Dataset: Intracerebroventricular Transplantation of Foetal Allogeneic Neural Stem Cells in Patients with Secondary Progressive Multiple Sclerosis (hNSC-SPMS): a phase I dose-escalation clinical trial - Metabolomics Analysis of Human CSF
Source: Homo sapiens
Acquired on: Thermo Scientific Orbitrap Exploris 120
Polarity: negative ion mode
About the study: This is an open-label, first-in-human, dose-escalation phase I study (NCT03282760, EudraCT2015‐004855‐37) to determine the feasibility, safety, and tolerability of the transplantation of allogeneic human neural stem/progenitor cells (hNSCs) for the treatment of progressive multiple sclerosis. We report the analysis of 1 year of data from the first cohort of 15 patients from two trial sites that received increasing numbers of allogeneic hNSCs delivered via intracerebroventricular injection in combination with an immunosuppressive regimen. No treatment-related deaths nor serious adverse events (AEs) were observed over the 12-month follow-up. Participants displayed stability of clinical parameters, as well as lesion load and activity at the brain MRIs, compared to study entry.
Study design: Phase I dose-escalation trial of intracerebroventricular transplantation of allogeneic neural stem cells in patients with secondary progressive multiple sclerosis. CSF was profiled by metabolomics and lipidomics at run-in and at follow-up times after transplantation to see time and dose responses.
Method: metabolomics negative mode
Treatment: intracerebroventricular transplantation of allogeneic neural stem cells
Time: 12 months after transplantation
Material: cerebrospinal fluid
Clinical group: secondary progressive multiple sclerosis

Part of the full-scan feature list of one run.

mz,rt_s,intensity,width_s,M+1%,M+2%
279.1636,152,9.3e4,5,-,-
173.0456,152,9.2e4,5,-,-
401.1407,152,8.1e4,5,-,-
65.0145,152,6.2e5,2,-,-
417.3406,152,5.0e5,5,-,-
669.1204,152,3.7e5,2,54,37
306.2014,152,3.6e5,5,-,-
536.3808,152,2.0e5,6,-,-
403.2885,152,1.5e5,6,-,-
843.5950,152,9.6e4,3,-,-
156.9123,152,9.4e4,4,-,-
716.5232,152,8.7e4,4,-,-
407.1570,152,7.7e4,3,-,-
391.3149,152,9.6e5,5,12,-
534.4094,152,6.4e5,5,15,-
705.0970,152,2.3e5,2,46,63
426.1869,152,1.1e5,4,-,-
585.5286,152,9.8e4,4,-,-
241.0721,152,9.5e4,2,-,-
393.1046,152,9.0e4,4,-,-
751.5477,152,9.0e4,4,-,-
115.0401,152,7.9e4,5,-,-
103.0401,152,1.8e5,6,-,-
329.2883,152,1.6e5,4,-,-
128.0353,152,9.5e4,7,-,-
227.2018,152,9.3e4,4,-,-
84.9512,152,8.3e4,5,-,-
285.0832,152,6.9e4,2,-,-
732.1164,152,6.6e4,1,-,-
662.0560,153,3.5e5,1,-,-
645.0658,153,3.3e5,1,-,-
239.0774,153,3.3e5,5,-,-
375.0246,153,2.9e5,8,29,-
595.1018,153,2.9e5,2,54,32
509.0100,153,1.6e5,1,-,-
474.3880,153,1.0e5,4,-,-
647.0640,153,1.0e5,2,-,-
157.1234,153,9.3e4,5,-,-
613.5591,153,8.8e4,2,-,-
451.2914,153,8.6e4,5,-,-
793.5347,153,8.5e4,6,-,-
291.2000,153,8.1e4,5,-,-
868.6068,153,7.8e4,4,-,-
846.6160,153,6.9e4,2,-,-
133.9918,153,6.4e4,2,-,-
575.0703,153,1.2e6,1,45,53
557.0595,153,1.1e6,1,41,60
659.0814,153,5.5e5,1,48,40
315.0579,153,3.9e5,1,-,-
602.0892,153,3.8e5,1,-,-
761.3281,153,2.7e5,1,-,-
368.2655,153,2.5e5,5,-,-
543.4817,153,2.4e5,1,-,-
805.1041,153,2.2e5,6,-,-
561.0548,153,1.5e5,1,-,-
716.9957,153,1.3e5,1,-,-
594.3756,153,1.0e5,5,-,-
819.5945,153,1.0e5,6,-,-
284.2675,153,9.4e4,4,-,-
839.0818,153,7.3e4,3,-,-
537.3832,153,6.7e4,3,-,-
213.1860,153,9.8e5,1,11,-
248.5817,153,1.2e5,5,-,-
462.1159,153,1.2e5,3,-,-
119.9329,153,1.1e5,6,-,-
179.0350,153,9.3e4,5,-,-
128.9330,153,6.8e4,2,-,-
110.9758,153,6.5e4,5,-,-
652.0863,154,2.5e5,1,59,-
93.0207,154,1.2e5,3,-,-
510.0598,154,6.7e5,2,37,22
487.0341,154,5.7e5,1,30,-
650.0893,154,5.3e5,1,-,-
226.0073,154,4.5e5,2,-,-
659.0270,154,3.7e5,2,54,36
787.0516,154,1.7e5,1,-,-
340.2033,154,1.3e5,5,-,-
676.1084,154,1.2e5,1,-,-
171.1027,154,1.0e5,5,-,-
789.0504,154,8.0e4,1,-,-
116.9725,154,6.9e4,5,-,-
723.1075,154,2.1e5,1,-,-
537.0956,154,1.3e5,1,-,-
553.1092,154,1.1e6,1,-,-
377.0037,154,4.0e5,1,-,-
525.0766,154,2.5e5,1,-,-
159.9393,155,1.0e6,13,-,-
118.9328,155,9.3e5,2,-,-
91.0211,155,9.1e5,2,-,-
227.0219,155,7.9e5,2,-,-
74.9900,155,5.3e5,2,-,-
117.9316,155,2.1e5,3,-,-
725.0872,155,1.2e6,1,65,89
211.0464,155,1.1e6,1,-,-
150.0092,155,9.9e5,2,-,-
226.0616,155,7.0e5,2,-,-
74.9908,155,5.9e5,1,-,-
299.0809,155,5.5e5,1,-,-
321.0627,155,5.2e5,1,-,-
201.9574,155,3.1e5,2,-,-
236.0964,155,3.1e5,3,-,-
300.0258,155,3.0e5,2,-,-
533.3516,155,2.9e5,4,-,-
701.5930,155,2.5e5,2,-,-
242.0381,155,2.2e5,2,-,-
100.9336,155,2.2e5,2,-,-
114.9493,155,2.2e5,21,-,-
126.9050,155,6.3e5,20,-,-
80.9169,155,5.4e5,45,-,-
551.1480,155,3.3e5,2,-,-
163.0400,155,2.6e5,3,-,-
94.9808,155,2.4e5,5,-,-
519.3907,155,7.3e5,18,32,-
465.3073,155,2.4e5,2,-,-
293.1792,155,1.9e5,3,-,-
213.1860,156,1.4e6,1,-,-
297.2435,156,7.9e5,1,-,-
595.1017,156,6.9e5,1,-,-
896.1844,156,5.6e5,1,89,59
750.5438,156,3.9e5,1,-,-
156.9447,156,3.9e5,9,-,-
445.2392,156,2.9e5,1,-,-
721.1462,156,2.5e5,3,-,-
166.9937,156,2.4e5,12,-,-
135.8948,156,2.0e5,1,-,-
366.2686,156,6.1e5,6,-,-
136.8917,156,5.5e5,2,-,-
368.2655,156,2.5e5,1,-,-
103.0401,156,1.9e5,3,-,-
275.0543,156,1.6e5,1,-,-
128.0353,156,1.6e5,1,-,-
307.1945,156,1.1e5,2,-,-
367.2154,156,1.0e5,3,-,-
444.2445,156,9.9e4,2,-,-
943.1843,156,1.9e5,4,58,-
281.2486,156,1.2e5,3,-,-
315.0817,156,1.0e5,4,-,-
136.8632,157,3.9e5,1,-,-
425.0710,157,2.1e5,11,-,-
306.1966,157,1.0e5,3,-,-
372.2941,157,9.9e4,6,-,-
71.0139,157,9.7e4,1,-,-
138.8602,157,8.8e4,5,-,-
403.2887,157,8.7e4,6,-,-
673.0797,157,7.6e4,3,-,-
477.1108,157,3.4e5,1,-,-
301.0234,157,2.5e5,2,-,-
520.1039,157,1.6e5,2,-,-
151.0065,157,1.1e5,3,-,-
411.1696,157,1.0e5,4,-,-
902.5216,157,9.7e4,4,-,-
732.0668,157,9.6e4,1,-,-
655.1592,157,8.8e4,3,50,-
672.1490,157,6.4e4,2,-,-
513.0877,157,9.6e5,1,34,50
537.1321,157,6.2e5,1,38,-
387.0608,157,5.2e5,1,-,-
655.4219,157,3.1e5,1,-,-
659.0269,157,2.4e5,2,-,-
645.1308,157,2.0e5,3,44,61
669.1749,157,1.8e5,2,-,-
540.1068,157,1.4e5,1,-,-
316.0747,157,9.8e4,2,-,-
279.1636,157,8.1e4,4,-,-
571.1117,157,6.8e4,4,-,-
357.0138,157,6.9e5,2,19,15
674.1285,157,3.5e5,1,65,-
507.0854,157,2.1e5,1,-,-
601.1108,157,1.8e5,1,59,-
525.0774,157,1.3e5,2,-,-
785.0534,157,8.0e4,2,-,-
291.2000,157,6.5e4,4,-,-
373.0626,158,9.8e5,1,24,-
389.0765,158,8.9e5,1,27,-
298.0464,158,5.9e5,2,-,-
449.0435,158,5.7e5,2,35,28
277.2173,158,4.4e5,1,-,-
519.1035,158,4.2e5,2,-,-
167.0201,158,3.9e5,1,-,-
600.1098,158,2.8e5,2,-,-
593.0795,158,2.7e5,2,31,-
671.0451,158,1.9e5,2,47,48
720.1497,158,1.7e5,4,-,-
493.0698,158,1.3e5,1,-,-
357.0503,158,9.4e4,2,-,-
671.1733,158,8.9e4,3,-,-
135.0429,158,7.5e4,1,-,-
616.1046,158,6.6e5,2,44,30
391.0194,158,5.9e5,2,28,18
553.1091,158,4.7e5,2,40,29
467.1235,158,2.5e5,1,-,-
136.8632,158,2.5e5,2,-,-
581.1042,158,2.1e5,2,49,-
161.0456,158,2.0e5,12,-,-
349.0551,158,1.3e5,9,-,-
93.0205,158,1.3e5,2,-,-
318.9799,158,1.0e5,2,-,-
820.5614,158,9.7e4,2,-,-
955.1759,158,8.7e4,2,-,-
850.4904,158,6.7e4,2,-,-
649.0890,158,1.3e6,2,53,70
327.2330,158,3.6e5,1,-,-
595.1018,158,3.5e5,2,-,-
676.1079,158,2.8e5,2,69,36
433.0120,158,1.3e5,1,-,-
377.0037,158,1.3e5,2,-,-
535.0983,158,1.3e5,2,-,-
731.0478,158,1.1e5,3,64,-
241.0720,158,1.1e5,2,-,-
953.1767,158,9.4e4,4,-,-
725.0870,158,8.9e5,1,57,80
613.0755,158,2.5e5,2,48,-
509.0642,158,1.5e5,2,-,-
655.0686,158,8.4e4,3,-,-
583.0833,158,8.3e4,1,-,-
451.0226,158,8.1e4,2,-,-
695.3119,159,1.0e6,1,26,-
896.1546,159,4.9e5,7,-,-
417.3406,159,4.6e5,11,-,-
681.2962,159,2.7e5,1,45,-
649.0530,159,1.9e5,1,46,68
709.0557,159,7.7e4,2,-,-
351.0521,159,7.2e4,3,-,-
223.0823,159,6.4e4,2,-,-
805.1046,159,3.5e5,5,-,-
785.1096,159,3.0e5,5,-,-
793.1415,159,2.1e5,5,-,-
810.1320,159,1.9e5,5,-,-
537.1142,159,1.8e5,2,-,-
807.1583,159,1.8e5,4,49,-
577.0840,159,1.6e5,1,-,-
239.2016,159,1.3e6,1,19,-
569.4970,159,1.4e5,1,-,-
965.1952,159,7.6e4,3,-,-
80.0016,159,6.9e4,2,-,-
657.1385,159,5.1e5,1,59,-
674.1286,159,4.8e5,1,46,48
315.0578,159,4.7e5,2,-,-
931.1309,159,4.0e5,8,72,65
314.0826,159,2.1e5,5,-,-
611.1327,159,1.4e5,1,-,-
579.0700,159,9.9e4,8,-,-
316.0571,159,8.3e4,1,-,-
893.1561,160,1.3e6,8,85,70
861.0748,160,6.5e5,4,74,59
930.1330,160,3.9e5,7,-,-
819.1371,160,2.7e5,1,73,36
897.1534,160,2.5e5,5,53,-
633.0578,160,1.2e5,2,-,-
794.1411,160,1.0e5,2,-,-
806.1346,160,1.4e6,4,77,53
537.1321,160,8.3e5,1,33,-
803.1066,160,4.8e5,6,73,-
929.1327,160,4.1e5,5,-,-
752.1059,160,1.8e5,3,68,-
956.1509,160,1.5e5,4,-,-
786.1095,160,1.2e5,5,-,-
509.0099,160,1.0e5,1,-,-
811.1299,160,9.2e4,2,-,-
157.0871,160,8.6e4,2,-,-
825.1427,160,7.1e4,2,-,-
725.0871,160,1.0e6,1,64,71
375.2756,160,5.7e5,2,17,-
513.0876,160,4.0e5,1,37,53
477.1112,160,2.4e5,1,-,-
447.0819,160,1.2e5,1,-,-
934.1288,160,1.1e5,6,-,-
786.1449,160,8.4e4,4,-,-
112.9550,160,7.2e4,4,-,-
657.0475,161,1.1e5,1,-,-
255.0879,161,1.1e5,4,-,-
865.0722,161,1.0e5,5,-,-
677.0945,161,9.7e4,1,-,-
734.0955,161,1.4e6,1,57,37
738.0917,161,1.3e5,3,-,-
99.9257,161,5.2e5,16,-,-
375.1139,161,5.0e5,2,-,-
136.8632,161,3.4e5,2,-,-
830.5917,161,2.6e5,9,-,-
163.0401,161,2.4e5,1,-,-
149.0608,161,2.2e5,2,-,-
134.0473,161,2.0e5,2,-,-
179.0561,161,1.4e5,2,-,-
408.9978,161,1.3e5,1,-,-
778.5596,161,1.2e5,8,-,-
89.0421,161,1.2e5,2,-,-
275.0543,161,7.7e4,2,-,-
84.9512,161,7.6e4,8,-,-
207.1059,161,7.0e4,3,-,-
187.0976,161,6.3e4,6,-,-
816.5761,161,1.3e6,3,48,24
391.3060,161,1.1e6,11,-,-
239.0775,161,1.0e6,1,-,-
227.2017,161,9.5e5,2,-,-
89.0244,161,9.1e5,2,-,-
374.1169,161,8.7e5,2,21,-
844.6072,161,7.2e5,2,45,12
127.0013,161,7.2e5,1,-,-
126.9050,161,6.1e5,11,-,-
315.0930,161,5.9e5,2,-,-
521.1370,161,4.7e5,1,39,28
593.1768,161,4.7e5,1,31,-
283.2643,161,4.6e5,4,-,-
281.0702,161,4.5e5,2,-,-
221.1214,161,4.3e5,11,-,-
128.0354,161,3.8e5,1,-,-
792.5315,161,3.8e5,1,33,-
88.0040,161,3.2e5,2,-,-
103.0401,161,3.2e5,2,-,-
391.1255,161,2.9e5,1,-,-
659.0271,161,2.9e5,2,-,-
101.0244,161,2.6e5,2,-,-
842.5915,161,2.6e5,2,46,-
660.0271,161,2.4e5,1,51,-
593.3733,161,2.0e5,5,-,-
750.5443,161,1.9e5,2,51,-
241.2173,161,1.8e5,2,-,-
157.1234,161,1.5e5,2,-,-
114.0197,161,1.5e5,2,-,-
820.5610,161,1.5e5,3,-,-
121.0296,161,1.5e5,3,-,-
869.6109,161,1.4e5,2,-,-
821.5655,161,1.4e5,3,-,-
171.1391,161,1.4e5,3,-,-
716.5240,161,1.4e5,2,-,-
768.5322,161,1.1e5,2,-,-
285.0832,161,1.1e5,5,-,-
828.5759,161,9.5e4,4,-,-
403.3065,161,9.4e4,7,-,-
215.0329,161,8.8e4,4,-,-
743.5430,161,7.3e4,2,-,-
269.2487,161,7.1e4,4,-,-
854.5913,161,6.5e4,5,-,-
731.0665,162,7.1e5,2,67,43
802.5603,162,4.8e5,4,43,24
165.0193,162,2.5e5,2,-,-
785.0539,162,2.4e5,1,62,82
103.0037,162,2.3e5,2,-,-
129.0557,162,2.2e5,2,-,-
793.5790,162,2.1e5,1,-,-
326.1877,162,2.0e5,10,-,-
180.0336,162,1.6e5,2,-,-
159.0663,162,1.5e5,1,-,-
819.5503,162,1.3e5,2,-,-
351.0696,162,1.0e5,1,-,-
279.1636,162,9.2e4,5,-,-
313.1646,162,9.2e4,6,-,-
383.1567,162,8.4e4,2,-,-
534.3543,162,8.0e4,3,-,-
431.0872,162,6.2e5,1,-,-
82.9542,162,2.2e5,12,-,-
417.0714,162,9.3e4,2,-,-
957.1517,162,9.1e4,6,-,-
133.9917,162,8.6e4,9,-,-
194.9058,162,8.0e4,11,-,-
463.0590,162,4.4e5,1,-,-
339.2328,162,3.1e5,1,-,-
587.1066,162,2.5e5,1,-,-
589.0860,162,2.1e5,1,-,-
670.1215,162,1.0e5,4,-,-
669.1204,162,9.6e4,4,-,-
129.0194,162,7.0e4,2,-,-
300.0257,162,1.3e6,1,6,-
389.0766,162,7.4e5,1,24,20
500.0896,162,5.7e5,2,-,-
431.0326,162,3.7e5,3,-,-
315.0577,162,2.7e5,1,-,-
167.0202,162,2.7e5,2,-,-
524.1118,162,2.0e5,1,-,-
655.0686,162,1.0e5,3,-,-
359.0476,162,8.9e4,2,-,-
648.1102,162,8.3e4,1,-,-
597.0812,163,2.2e5,2,62,-
635.0546,163,1.0e5,1,-,-
146.0347,163,6.9e4,4,-,-
521.0829,163,9.1e5,2,54,31
789.0356,163,6.3e5,1,68,52
581.0497,163,1.3e5,2,-,-
761.1311,163,8.2e4,1,-,-
585.1270,163,6.5e4,1,-,-
284.2677,163,1.0e5,10,-,-
596.1015,163,7.3e4,1,-,-
821.1165,164,1.1e6,3,82,62
857.0931,164,8.8e5,3,68,78
392.3094,164,2.7e5,11,-,-
331.1587,164,1.5e5,1,-,-
535.4024,164,1.1e5,4,-,-
93.0206,164,1.1e5,5,-,-
160.9434,164,8.5e4,6,-,-
446.0852,164,6.8e4,3,-,-
571.1116,164,6.8e4,5,-,-
341.1963,164,6.8e4,5,-,-
367.2618,164,1.1e6,12,-,-
509.3619,164,8.0e5,3,25,-
361.2595,164,6.1e5,1,17,-
645.1304,164,5.5e5,4,48,57
351.2307,164,5.5e5,1,-,-
248.0799,164,4.5e5,12,-,-
609.1537,164,3.4e5,3,46,33
353.2278,164,2.1e5,1,-,-
